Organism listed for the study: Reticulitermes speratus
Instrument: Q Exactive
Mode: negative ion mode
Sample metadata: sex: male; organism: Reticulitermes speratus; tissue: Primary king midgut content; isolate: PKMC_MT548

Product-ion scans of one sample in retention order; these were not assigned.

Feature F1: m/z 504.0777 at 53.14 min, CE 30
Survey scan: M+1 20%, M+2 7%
430.077 100
146.937 61
448.088 52
102.947 35
345.981 31
388.031 28
190.928 26
353.017 24
261.889 21
303.935 19

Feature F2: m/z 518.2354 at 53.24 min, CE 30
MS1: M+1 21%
415.234 100
385.258 51
429.248 42
473.236 34
518.232 32
416.231 29
103.919 16

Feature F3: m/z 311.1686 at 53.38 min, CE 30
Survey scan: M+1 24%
311.168 100
183.011 7
136.909 7
169.199 6
102.986 6

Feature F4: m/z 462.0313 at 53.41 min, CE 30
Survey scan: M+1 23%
388.031 100
345.983 47
406.041 43
261.890 42
303.934 32
370.018 25
310.972 23
451.810 17
350.818 15
82.002 15

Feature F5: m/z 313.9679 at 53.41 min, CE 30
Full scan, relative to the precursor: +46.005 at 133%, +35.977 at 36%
267.048 100
244.936 84
61.987 82
272.339 69
268.050 68

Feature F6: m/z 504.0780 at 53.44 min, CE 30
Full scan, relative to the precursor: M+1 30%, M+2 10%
430.077 100
448.088 43
345.983 39
146.937 39
190.928 28
388.030 26
102.947 22
468.991 17
129.113 14
65.927 13

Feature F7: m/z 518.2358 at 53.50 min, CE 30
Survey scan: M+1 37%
429.247 100
415.232 87
385.259 63
473.237 63
416.239 43
484.405 30
518.236 29
107.856 21
65.984 18

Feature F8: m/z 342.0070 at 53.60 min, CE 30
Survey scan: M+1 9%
146.937 100
313.054 75
183.912 68
295.043 58
102.947 50
190.927 41
251.053 35
223.058 34
136.908 33
267.048 33

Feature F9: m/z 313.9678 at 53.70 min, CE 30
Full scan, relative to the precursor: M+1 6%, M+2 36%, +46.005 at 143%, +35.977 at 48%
91.575 100
267.048 72
244.933 40
65.404 30
61.987 29
80.364 27
102.327 27
65.575 26
50.525 24
53.432 23

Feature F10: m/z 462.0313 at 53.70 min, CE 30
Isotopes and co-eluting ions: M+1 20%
388.029 100
345.984 41
406.041 40
261.890 40
303.938 22
289.279 16
458.819 14
179.047 14
147.810 13
243.881 13

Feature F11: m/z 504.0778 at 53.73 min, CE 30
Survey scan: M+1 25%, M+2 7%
430.077 100
146.936 75
448.088 65
345.983 57
261.890 47
388.029 41
190.928 35
412.068 26
431.083 24
303.936 24

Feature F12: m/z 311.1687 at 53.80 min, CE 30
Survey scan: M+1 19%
311.169 100
183.011 8
103.919 7
282.003 6
115.919 6
119.964 5
118.885 5
50.028 5
54.058 4
